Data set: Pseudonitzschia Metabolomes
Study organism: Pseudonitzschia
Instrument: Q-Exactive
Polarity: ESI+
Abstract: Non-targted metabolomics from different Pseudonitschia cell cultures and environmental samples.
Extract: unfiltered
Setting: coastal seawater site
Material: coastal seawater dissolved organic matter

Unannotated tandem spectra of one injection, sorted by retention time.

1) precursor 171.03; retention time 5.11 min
78.9973   94
97.0077   759
102.0131   30
120.0237   459
130.0080   569
148.0186   999

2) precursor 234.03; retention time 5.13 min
84.9598   88
97.0077   257
105.0336   154
183.0237   77
185.0397   50
188.1075   33
201.0340   226
210.9508   145
211.0184   469
216.1019   58
228.9617   89
229.0291   999

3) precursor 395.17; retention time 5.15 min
95.0493   397
109.0650   490
119.0857   406
171.1175   480
173.0964   431
243.1375   365
271.1328   383
285.1489   451
313.1433   575
331.1160   426
331.1546   729
341.1389   420
349.1274   400
349.1638   396
359.1499   691
377.1202   467
377.1609   818
395.1687   999

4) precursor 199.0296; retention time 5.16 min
78.9972   40
97.0076   188
106.9919   430
125.0025   999
148.0185   32
158.0029   458
176.0134   278

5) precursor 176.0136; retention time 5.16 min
78.9972   45
97.0077   247
106.9920   383
125.0025   999
148.0185   67
158.0030   233
166.0291   48
176.0135   153

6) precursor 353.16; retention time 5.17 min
109.0649   269
119.0855   303
145.1015   280
157.1021   268
161.0963   275
173.0960   293
187.1120   321
201.1277   286
229.1225   313
243.1380   372
271.1327   433
289.1434   608
307.1144   292
307.1541   385
317.1389   560
335.1099   391
335.1491   695
353.1591   999

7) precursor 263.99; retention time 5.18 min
173.0059   63
178.9714   131
194.9664   32
222.9614   999
235.9929   39
240.9718   237
241.1045   47

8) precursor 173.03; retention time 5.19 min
99.0033   112
122.0193   653
132.0037   207
150.0143   999
173.0302   31

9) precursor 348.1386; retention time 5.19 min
267.0808   398
285.0912   274
289.1018   58
292.0890   43
307.1117   200
325.1227   999

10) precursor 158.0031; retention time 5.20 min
78.9972   108
97.0076   442
106.9919   505
125.0024   999

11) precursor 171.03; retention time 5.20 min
78.9972   94
97.0077   790
102.0130   32
120.0237   458
130.0080   579
148.0186   999

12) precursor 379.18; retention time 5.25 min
105.0701   181
119.0858   187
157.1009   198
161.0962   189
173.0968   195
183.1169   188
199.1116   201
255.1379   221
297.1485   263
315.1229   272
315.1593   375
325.1435   191
333.0585   460
333.1325   212
343.1552   330
361.1281   304
361.1666   506
379.1747   999

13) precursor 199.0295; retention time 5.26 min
78.9972   39
97.0076   184
106.9920   421
125.0025   999
148.0186   31
158.0030   456
176.0135   281

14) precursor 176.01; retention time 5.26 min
78.9972   48
97.0077   262
106.9920   390
125.0026   999
148.0186   67
158.0030   229
166.0291   47
176.0135   153

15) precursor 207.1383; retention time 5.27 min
83.0494   173
89.0599   165
95.0856   149
105.0701   300
109.0649   178
119.0857   323
123.0806   606
133.0650   180
133.1012   162
147.0806   199
147.1171   151
149.0964   999
151.0756   391
161.0964   270
161.1327   328
171.1172   154
189.1276   998
207.1378   939

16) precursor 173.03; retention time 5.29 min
99.0033   118
122.0193   659
132.0036   207
150.0143   999
173.0303   31

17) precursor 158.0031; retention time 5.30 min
78.9972   111
97.0076   454
106.9919   508
125.0024   999

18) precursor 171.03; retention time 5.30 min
78.9973   98
97.0077   774
102.0130   32
120.0237   460
130.0080   569
148.0186   999

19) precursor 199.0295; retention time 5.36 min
78.9972   41
97.0076   190
106.9920   438
125.0025   999
148.0186   31
158.0030   455
176.0134   269

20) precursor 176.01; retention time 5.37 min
78.9972   48
97.0077   262
106.9920   390
125.0026   999
148.0186   71
158.0030   231
166.0292   48
176.0135   152

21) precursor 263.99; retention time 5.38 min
173.0059   76
178.9714   143
194.9664   35
222.9615   999
235.9929   36
240.9719   240
241.1047   66

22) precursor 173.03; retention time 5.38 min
99.0033   110
122.0193   638
132.0036   204
150.0143   999
173.0302   32

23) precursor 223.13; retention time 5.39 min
163.1119   49
166.9714   68
176.9808   47
178.9713   999
194.9662   166
196.9818   46
199.9968   44
205.1223   38
223.1326   49

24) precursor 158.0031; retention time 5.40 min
78.9971   115
97.0076   461
106.9918   512
125.0024   999

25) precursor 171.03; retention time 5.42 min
78.9972   95
97.0077   762
102.0129   32
120.0237   469
130.0080   585
148.0186   999

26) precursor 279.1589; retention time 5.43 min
99.0442   83
109.0649   83
137.0599   550
161.0965   70
163.0757   107
175.1120   302
177.0912   98
193.1225   278
195.1018   148
201.1277   69
205.0858   89
219.1382   91
223.0966   115
233.1537   113
251.1642   118
261.1487   106
264.0257   95
279.1591   999

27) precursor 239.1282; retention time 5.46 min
105.0700   118
107.0856   179
115.0391   360
119.0857   194
133.1013   206
135.0806   133
137.0598   516
139.0755   125
147.0805   126
151.1121   118
161.0963   328
179.1069   999
189.0911   198
193.1224   139
203.1067   150
207.1017   173
221.1174   275
239.1266   651

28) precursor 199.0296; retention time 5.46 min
78.9972   37
97.0076   182
106.9919   429
125.0025   999
148.0185   32
158.0029   463
176.0134   277

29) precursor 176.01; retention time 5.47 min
78.9972   49
97.0077   254
106.9920   386
125.0025   999
148.0185   73
158.0030   228
166.0291   50
176.0135   156

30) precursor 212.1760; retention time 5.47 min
152.1436   431
170.1542   999
188.9734   44
206.9842   33
212.1761   819

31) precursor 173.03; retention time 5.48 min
99.0033   118
122.0193   668
132.0036   209
150.0143   999
173.0302   33

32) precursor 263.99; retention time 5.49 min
173.0059   81
178.9713   141
194.9665   35
222.9614   999
235.9928   38
240.9718   242
241.0765   239
241.1045   65

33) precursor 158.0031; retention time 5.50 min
78.9971   111
97.0076   448
106.9918   494
125.0024   999

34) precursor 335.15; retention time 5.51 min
81.0702   173
119.0857   181
133.1015   214
145.1016   163
159.1172   158
183.1170   154
185.1327   160
187.1120   188
215.1075   183
229.1227   227
243.1377   263
271.1342   256
289.1439   237
299.1286   186
312.1060   279
317.1392   395
317.1761   263
335.1481   999

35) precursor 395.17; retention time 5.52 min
95.0492   372
109.0651   519
119.0856   470
133.1013   365
135.0805   369
157.1015   410
161.0968   404
229.1228   384
243.1392   405
271.1332   430
285.1491   512
313.1438   723
331.1546   583
349.1264   504
359.1490   627
377.1193   374
377.1605   688
395.1707   999

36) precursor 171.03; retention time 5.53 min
78.9973   102
89.0711   46
97.0077   772
102.0130   33
120.0237   453
130.0080   566
148.0186   999

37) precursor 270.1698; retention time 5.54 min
81.0702   555
84.0812   565
85.0651   999
93.0699   322
95.0857   535
105.0703   279
107.0857   603
112.0760   848
119.0853   247
125.0602   287
143.0941   579
149.0967   260
194.9666   530
235.1336   577
247.0743   296
247.1127   567
252.1366   563
253.1425   286

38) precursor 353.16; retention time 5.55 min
95.0492   288
109.0649   319
119.0857   298
123.0803   308
145.1012   283
161.0963   281
215.1071   328
229.1223   306
243.1380   366
271.1328   391
275.1259   271
289.1436   675
307.1544   321
317.1390   488
330.0755   341
335.1096   335
335.1484   572
353.1579   999

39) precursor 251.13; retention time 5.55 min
178.9714   294
194.9664   48
195.0654   49
222.9614   999
233.1173   46
240.9718   252
251.1275   139

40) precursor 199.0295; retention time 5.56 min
78.9972   40
97.0076   186
106.9919   443
125.0025   999
148.0185   32
158.0029   441
176.0134   263

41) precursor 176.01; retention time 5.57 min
78.9972   45
97.0077   257
106.9920   386
125.0026   999
148.0186   69
158.0031   234
166.0292   51
176.0135   157

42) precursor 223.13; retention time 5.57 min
107.0856   44
145.1013   40
147.0807   37
159.1169   48
163.1119   111
165.0911   46
166.9714   69
176.9809   56
177.1275   34
178.9713   999
187.1120   39
194.9662   155
196.9818   40
199.9967   51
205.1225   92
223.1332   239

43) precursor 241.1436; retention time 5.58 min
107.0857   999
119.0857   404
121.1013   343
123.0806   402
125.0963   842
135.1169   183
137.0964   195
145.1015   223
147.0806   257
159.1171   434
163.1120   809
165.0913   364
177.1277   369
181.1225   465
205.1227   737
222.9614   463
223.1333   627
241.1436   405

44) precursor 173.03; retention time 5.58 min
99.0033   112
122.0193   659
132.0036   210
150.0143   999
173.0302   34

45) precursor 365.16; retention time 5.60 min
93.0700   302
135.0804   197
157.1016   179
159.1170   179
161.0964   184
171.1172   242
173.0963   182
241.1219   246
255.1380   252
259.1331   180
273.1487   269
283.1322   253
301.1435   382
319.1547   233
329.1380   303
329.1744   249
347.1492   392
365.1582   999

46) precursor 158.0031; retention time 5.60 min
78.9972   104
97.0076   428
106.9919   499
125.0024   999

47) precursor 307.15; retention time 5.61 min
95.0493   121
109.0651   118
119.0857   169
145.1016   166
159.1173   139
171.1168   125
173.0967   137
173.1325   125
187.1121   139
201.1275   138
215.1063   137
243.1378   176
261.1104   113
261.1492   163
289.1075   108
289.1443   273
289.1805   128
307.1530   999

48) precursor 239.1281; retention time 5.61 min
83.0858   454
107.0857   464
109.0650   366
109.1013   368
111.0806   370
125.0963   362
133.1014   383
137.0962   362
161.0964   442
165.0913   589
175.1121   347
179.1068   615
181.0862   371
193.1226   465
197.0811   521
197.1174   354
221.1174   668
239.1274   999

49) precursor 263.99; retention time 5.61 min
173.0060   91
178.9714   131
194.9665   33
222.9615   999
235.9930   40
240.9719   242
241.1049   68

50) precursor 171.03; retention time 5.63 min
78.9973   104
97.0077   755
102.0130   32
111.0441   127
120.0237   468
130.0080   586
148.0186   999
153.0912   49

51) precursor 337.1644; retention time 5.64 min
107.0858   187
119.0856   213
145.1014   195
157.1010   181
171.1165   223
175.1121   205
185.1323   178
213.1271   237
231.1376   244
245.1539   185
255.1382   199
259.1328   190
273.1487   403
291.1591   233
301.1429   344
319.1159   245
319.1541   517
337.1638   999

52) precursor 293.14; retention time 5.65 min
105.0702   151
107.0856   146
109.0649   163
145.1015   156
157.1018   137
159.1171   147
173.0968   186
187.1119   233
201.1270   141
215.1072   164
222.9614   147
229.1226   243
233.1162   149
247.1330   285
257.1167   161
275.1284   350
275.1645   149
293.1372   999

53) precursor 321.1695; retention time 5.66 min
109.0650   171
119.0855   189
135.0807   200
159.0807   241
171.1172   185
173.0967   248
175.1118   259
187.1123   179
215.1069   193
217.1221   182
219.1016   233
257.1533   252
275.1291   173
275.1626   175
285.1487   317
303.1222   233
303.1589   606
321.1697   999

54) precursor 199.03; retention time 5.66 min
78.9972   44
97.0076   191
106.9919   439
125.0025   999
148.0185   33
158.0029   451
176.0134   276

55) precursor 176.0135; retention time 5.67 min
78.9972   44
97.0076   248
106.9920   376
125.0025   999
148.0185   75
158.0030   229
166.0291   54
176.0135   155

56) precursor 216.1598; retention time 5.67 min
85.0649   47
88.1122   122
170.1542   999
198.1491   914

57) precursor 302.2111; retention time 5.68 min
111.0441   48
153.0912   106
182.9902   97
194.9902   83
227.1140   27
241.1295   52
242.1375   37
255.1082   27
269.1282   33
270.1317   467
279.0835   150
302.2114   999

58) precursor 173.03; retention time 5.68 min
99.0033   114
122.0193   653
132.0036   202
150.0143   999
173.0302   32

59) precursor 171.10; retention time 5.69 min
78.9972   113
97.0077   863
102.0130   34
111.0441   635
120.0237   483
125.0962   40
130.0080   567
148.0186   999
153.0911   278

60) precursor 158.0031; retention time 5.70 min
78.9971   117
97.0075   465
106.9918   523
125.0024   999
